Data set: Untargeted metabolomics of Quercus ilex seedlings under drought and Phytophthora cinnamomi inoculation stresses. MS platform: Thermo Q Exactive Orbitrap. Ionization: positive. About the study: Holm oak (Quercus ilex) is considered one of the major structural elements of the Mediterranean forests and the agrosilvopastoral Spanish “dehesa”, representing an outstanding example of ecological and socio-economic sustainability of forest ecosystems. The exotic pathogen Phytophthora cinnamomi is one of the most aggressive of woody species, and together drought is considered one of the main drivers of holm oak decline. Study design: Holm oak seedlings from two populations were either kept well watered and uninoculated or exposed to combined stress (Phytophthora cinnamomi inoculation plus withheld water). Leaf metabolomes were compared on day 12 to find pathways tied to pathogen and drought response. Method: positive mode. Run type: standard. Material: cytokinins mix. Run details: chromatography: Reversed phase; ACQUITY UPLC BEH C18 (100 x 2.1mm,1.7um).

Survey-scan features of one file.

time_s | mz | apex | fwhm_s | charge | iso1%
326 | 157.0862 | 1.0e5 | 10 | - | -
326 | 228.2318 | 9.0e4 | 14 | - | -
327 | 149.0229 | 2.8e5 | 5 | - | -
328 | 165.0911 | 1.5e5 | 64 | - | -
328 | 155.0703 | 1.3e5 | 98 | - | -
328 | 183.1377 | 8.5e4 | 10 | - | -
328 | 379.8752 | 1.1e5 | 5 | - | -
328 | 196.0123 | 9.6e4 | 20 | - | -
329 | 213.1099 | 1.4e5 | 30 | - | -
329 | 211.1300 | 1.0e5 | 11 | - | -
329 | 199.1691 | 9.8e4 | 4 | - | -
329 | 121.0282 | 9.8e4 | 23 | - | -
329 | 225.1484 | 8.8e4 | 11 | - | -
330 | 211.0937 | 1.4e5 | 14 | - | -
331 | 167.1065 | 3.3e5 | 43 | - | -
331 | 165.9877 | 9.5e4 | 17 | - | -
332 | 127.0500 | 1.3e5 | 43 | - | -
332 | 158.0809 | 1.2e5 | 50 | - | -
332 | 126.0420 | 1.0e5 | 16 | - | -
332 | 257.9588 | 8.6e4 | 12 | - | -
332 | 338.1468 | 5.9e5 | 3 | - | -
332 | 266.9338 | 4.3e5 | 274 | - | -
333 | 271.1513 | 1.1e5 | 6 | - | -
333 | 190.9886 | 9.0e4 | 10 | - | -
333 | 128.9814 | 8.6e4 | 8 | - | -
334 | 183.1011 | 1.8e5 | 4 | - | -
334 | 329.1567 | 1.2e5 | 3 | - | -
334 | 228.9783 | 9.0e4 | 11 | - | -
335 | 195.0987 | 8.5e4 | 11 | - | -
336 | 169.0496 | 2.4e5 | 106 | - | -
336 | 147.1013 | 1.6e5 | 172 | - | -
336 | 167.0704 | 1.1e5 | 17 | - | -
336 | 155.0289 | 1.1e5 | 16 | - | -
336 | 103.1309 | 1.0e5 | 30 | - | -
337 | 185.0570 | 3.6e5 | 8 | - | -
337 | 104.0704 | 1.0e5 | 12 | - | -
337 | 149.0595 | 9.4e4 | 13 | - | -
337 | 116.1069 | 7.9e4 | 6 | - | -
337 | 191.0547 | 7.9e4 | 4 | - | -
337 | 130.9649 | 6.9e5 | 4 | - | -
337 | 187.1261 | 8.9e4 | 10 | - | -
338 | 564.3585 | 3.0e5 | 3 | - | -
338 | 207.0987 | 1.8e5 | 11 | - | -
338 | 237.1093 | 1.4e5 | 19 | - | -
338 | 185.1172 | 1.0e5 | 27 | - | -
338 | 131.9908 | 9.8e4 | 10 | - | -
338 | 157.0019 | 9.5e4 | 4 | - | -
339 | 146.9738 | 2.6e5 | 372 | - | -
339 | 120.9944 | 1.9e5 | 288 | - | -
339 | 223.0937 | 1.0e5 | 12 | - | -
339 | 184.1693 | 7.6e4 | 6 | - | -
340 | 149.0229 | 2.6e5 | 13 | - | -
341 | 173.9806 | 9.4e4 | 24 | - | -
341 | 249.0270 | 8.7e4 | 11 | - | -
341 | 198.0069 | 1.6e5 | 186 | - | -
341 | 163.9835 | 1.4e5 | 6 | - | -
341 | 111.0551 | 1.2e5 | 33 | - | -
341 | 194.0738 | 8.7e4 | 6 | - | -
342 | 191.1038 | 2.3e5 | 11 | - | -
342 | 170.9776 | 1.5e5 | 138 | - | -
342 | 128.0190 | 9.5e4 | 8 | - | -
342 | 174.0608 | 9.2e4 | 7 | - | -
342 | 100.9566 | 8.8e4 | 11 | - | -
342 | 147.0501 | 8.8e4 | 9 | - | -
342 | 100.9317 | 8.3e4 | 6 | - | -
343 | 223.1299 | 3.1e5 | 11 | - | -
343 | 113.0707 | 1.1e5 | 43 | - | -
343 | 225.1483 | 9.7e4 | 6 | - | -
343 | 133.0492 | 9.2e4 | 4 | - | -
344 | 271.1513 | 9.7e4 | 6 | - | -
344 | 255.2314 | 9.6e4 | 28 | - | -
345 | 226.1410 | 8.2e5 | 3 | - | -
345 | 130.9650 | 7.9e5 | 13 | - | -
345 | 172.1329 | 3.8e5 | 4 | - | -
345 | 203.0160 | 1.0e5 | 14 | - | -
345 | 341.1568 | 9.3e4 | 13 | - | -
345 | 145.9658 | 7.6e4 | 7 | - | -
345 | 144.0651 | 1.2e5 | 9 | - | -
345 | 173.1170 | 1.2e5 | 15 | - | -
345 | 247.0120 | 1.1e5 | 24 | - | -
345 | 143.9503 | 8.9e4 | 9 | - | -
345 | 122.0598 | 8.4e4 | 5 | - | -
346 | 329.1567 | 2.3e5 | 9 | - | -
346 | 213.1107 | 1.0e5 | 11 | - | -
346 | 241.1405 | 9.9e4 | 7 | - | -
346 | 136.0731 | 9.2e4 | 33 | - | -
347 | 95.0490 | 1.1e5 | 46 | - | -
348 | 277.1408 | 3.8e5 | 5 | - | -
348 | 229.1405 | 2.5e5 | 11 | - | -
349 | 103.0752 | 1.3e6 | 106 | - | -
349 | 219.1377 | 5.1e5 | 5 | - | -
349 | 360.1286 | 4.2e5 | 3 | - | -
349 | 210.0068 | 1.0e5 | 19 | - | -
349 | 184.1693 | 9.4e4 | 6 | - | -
349 | 183.0654 | 9.2e4 | 13 | - | -
349 | 210.1125 | 8.2e4 | 7 | - | -
349 | 273.0755 | 2.4e5 | 4 | - | -
349 | 86.0598 | 9.8e4 | 36 | - | -
351 | 127.0752 | 2.1e5 | 238 | - | -
351 | 216.9109 | 8.0e4 | 7 | - | -
